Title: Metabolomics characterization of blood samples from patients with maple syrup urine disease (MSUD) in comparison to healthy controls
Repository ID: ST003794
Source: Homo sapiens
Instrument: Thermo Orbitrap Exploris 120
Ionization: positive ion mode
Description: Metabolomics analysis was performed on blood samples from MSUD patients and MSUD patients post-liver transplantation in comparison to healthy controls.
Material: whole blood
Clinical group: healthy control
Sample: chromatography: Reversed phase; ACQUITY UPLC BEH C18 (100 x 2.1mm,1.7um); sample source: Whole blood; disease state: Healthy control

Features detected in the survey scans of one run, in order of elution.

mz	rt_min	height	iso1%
414.2404	2.02	7.7e5	31
99.0139	2.02	6.3e5	-
299.2581	2.02	3.5e5	-
382.2951	2.02	3.5e5	-
410.2901	2.02	3.3e5	-
386.2092	2.02	3.1e5	-
281.2475	2.02	2.7e5	-
426.2617	2.02	1.8e5	-
378.2425	2.02	1.7e5	-
441.1886	2.02	1.4e5	-
379.1880	2.02	1.4e5	-
103.0505	2.02	1.2e5	-
366.3731	2.02	1.2e5	-
452.7539	2.02	1.2e5	-
323.2581	2.02	1.1e5	-
307.2478	2.02	1.1e5	-
206.6108	2.02	1.1e5	-
432.7636	2.02	1.1e5	-
265.1799	2.02	1.1e5	-
407.7559	2.02	1.1e5	-
428.3371	2.02	1.1e5	-
405.2038	2.02	1.3e6	21
526.2930	2.02	8.0e5	30
90.5070	2.02	4.7e5	-
830.5533	2.02	3.5e5	-
418.7479	2.02	3.4e5	-
450.2172	2.02	2.3e5	-
68.9935	2.02	2.1e5	-
310.1620	2.02	2.0e5	-
227.1241	2.02	1.9e5	-
131.0351	2.02	1.3e5	-
423.2443	2.02	1.3e5	-
109.5243	2.02	1.2e5	-
717.5550	2.02	1.2e5	-
241.8838	2.02	1.1e5	-
181.9882	2.02	1.1e5	-
118.5279	2.03	5.0e5	-
385.2779	2.03	3.2e5	-
406.7479	2.03	2.8e5	60
436.3057	2.03	2.3e5	-
438.3213	2.03	1.7e5	-
290.6096	2.03	1.6e5	-
403.1883	2.03	1.6e5	-
424.3058	2.03	1.5e5	-
406.2429	2.03	1.5e5	-
116.5243	2.03	1.3e5	-
381.2828	2.03	1.3e5	-
165.9909	2.03	1.2e5	-
400.3421	2.03	1.2e5	-
325.2161	2.03	1.0e5	-
568.3399	2.03	5.0e5	37
132.5313	2.03	4.4e5	-
180.9898	2.03	3.5e5	-
540.4989	2.03	2.1e5	-
364.2846	2.03	2.1e5	-
120.0151	2.03	2.1e5	-
406.2952	2.03	1.9e5	-
399.7638	2.03	1.8e5	-
200.9724	2.03	1.8e5	-
371.2192	2.03	1.7e5	-
91.5047	2.03	1.7e5	-
408.2743	2.03	1.5e5	-
386.3266	2.03	1.3e5	-
328.2847	2.03	1.2e5	-
349.1775	2.03	1.1e5	-
341.2094	2.03	1.0e5	-
130.5334	2.04	1.0e6	-
97.5145	2.04	6.8e5	-
111.5221	2.04	5.7e5	-
109.5219	2.04	3.7e5	-
422.7428	2.04	2.9e5	-
90.0085	2.04	2.7e5	-
163.9905	2.04	2.0e5	-
209.0129	2.04	1.4e5	-
132.0353	2.04	1.4e5	-
170.0964	2.04	1.2e5	-
332.2301	2.04	1.2e5	-
109.0226	2.04	1.5e6	-
159.9692	2.04	6.4e5	-
394.2951	2.04	2.9e5	-
444.2509	2.04	2.0e5	47
429.2038	2.04	1.5e5	-
274.6252	2.04	1.4e5	-
703.5402	2.04	1.3e5	-
413.7375	2.04	1.3e5	-
328.9154	2.04	1.3e5	-
224.9885	2.04	1.2e5	-
372.3108	2.05	8.9e5	23
344.2795	2.05	7.1e5	22
207.0175	2.05	3.9e5	-
356.3159	2.05	3.8e5	26
141.9834	2.05	2.4e5	-
354.2850	2.05	1.1e5	-
363.1932	2.05	1.1e5	-
398.3265	2.05	1.1e5	-
494.3243	2.05	9.4e5	28
205.0171	2.05	5.8e5	-
370.3316	2.05	5.0e5	24
209.1536	2.05	4.9e5	-
152.9949	2.05	2.4e5	-
362.2690	2.05	1.6e5	-
452.2774	2.05	1.5e5	-
512.3344	2.05	1.3e5	-
405.7401	2.05	1.3e5	-
384.3109	2.05	1.3e5	-
340.2846	2.05	1.1e5	-
804.5755	2.05	1.1e5	-
382.2718	2.05	1.1e5	-
131.5336	2.06	9.8e5	-
299.6331	2.06	5.0e5	-
566.3220	2.06	4.8e5	30
435.1569	2.06	2.3e5	-
413.2299	2.06	1.5e5	-
556.2123	2.06	1.5e5	-
431.2193	2.06	1.3e5	-
397.2008	2.06	1.3e5	-
399.1930	2.06	1.2e5	-
255.2431	2.06	1.2e5	-
432.7636	2.06	1.1e5	-
299.1229	2.06	1.1e5	-
762.5922	2.06	1.1e5	-
442.2589	2.06	8.9e5	26
278.6096	2.06	7.6e5	35
524.2749	2.06	4.1e5	27
414.2275	2.06	3.6e5	-
342.3002	2.06	3.0e5	-
419.2495	2.06	1.7e5	-
540.2491	2.06	1.7e5	-
209.9460	2.06	1.2e5	-
582.2960	2.06	3.0e5	33
445.7638	2.06	2.3e5	-
385.7482	2.06	1.2e5	-
559.2994	2.07	6.2e5	-
309.2424	2.07	3.0e5	-
300.1347	2.07	1.7e5	-
337.5955	2.07	1.3e5	-
308.1463	2.07	1.3e5	-
197.1536	2.07	1.2e5	-
291.6175	2.07	1.1e5	-
528.3088	2.08	4.5e5	31
235.1693	2.08	3.4e5	-
602.4477	2.08	1.2e5	-
139.9880	2.08	5.6e5	-
286.6354	2.08	1.7e5	-
266.6096	2.08	1.6e5	-
267.1720	2.09	8.7e5	15
288.1347	2.09	6.2e5	26
112.5198	2.09	2.5e5	-
547.2994	2.09	2.4e5	81
574.2594	2.09	2.1e5	40
828.5162	2.09	1.9e5	-
248.6820	2.09	1.7e5	-
138.9954	2.09	1.6e5	-
382.3315	2.09	1.5e5	-
396.3471	2.09	1.5e5	-
500.2750	2.09	1.5e5	-
291.2319	2.09	1.3e5	-
642.2470	2.09	1.2e5	-
478.2929	2.09	1.3e6	25
140.9958	2.09	2.8e5	-
312.2298	2.09	2.7e5	-
382.3163	2.09	2.5e5	-
440.3370	2.09	1.8e5	-
365.1359	2.09	1.8e5	-
514.3951	2.09	1.7e5	-
327.2531	2.09	1.5e5	-
578.3934	2.09	1.5e5	-
185.9888	2.09	1.4e5	-
303.2318	2.09	1.4e5	-
219.1954	2.09	1.4e5	-
570.3559	2.09	1.3e5	-
410.3476	2.09	1.1e5	-
812.5422	2.10	3.8e5	-
226.0121	2.10	2.0e5	-
470.3688	2.10	1.7e5	-
820.5261	2.10	1.7e5	-
426.3425	2.10	1.5e5	-
294.2639	2.10	1.1e5	-
810.5055	2.10	1.1e5	57
289.2374	2.10	1.2e5	-
366.3214	2.10	1.2e5	-
163.0754	2.10	1.0e5	-
482.3242	2.11	6.4e5	29
104.1072	2.11	5.7e5	-
334.2952	2.11	2.7e5	24
388.2117	2.11	1.8e5	-
338.2901	2.11	1.6e5	-
277.2373	2.11	1.2e5	-
793.5784	2.11	1.0e5	-
306.2639	2.11	1.3e6	17
859.5879	2.11	1.8e5	-
90.0085	2.11	1.7e5	-
186.9810	2.11	9.9e5	-
143.9589	2.11	1.7e5	-
322.2952	2.11	1.4e5	-
417.2608	2.11	1.2e5	-
493.3534	2.11	1.1e5	-
836.6012	2.12	7.0e5	-
365.2088	2.12	3.9e5	28
396.3109	2.12	3.4e5	-
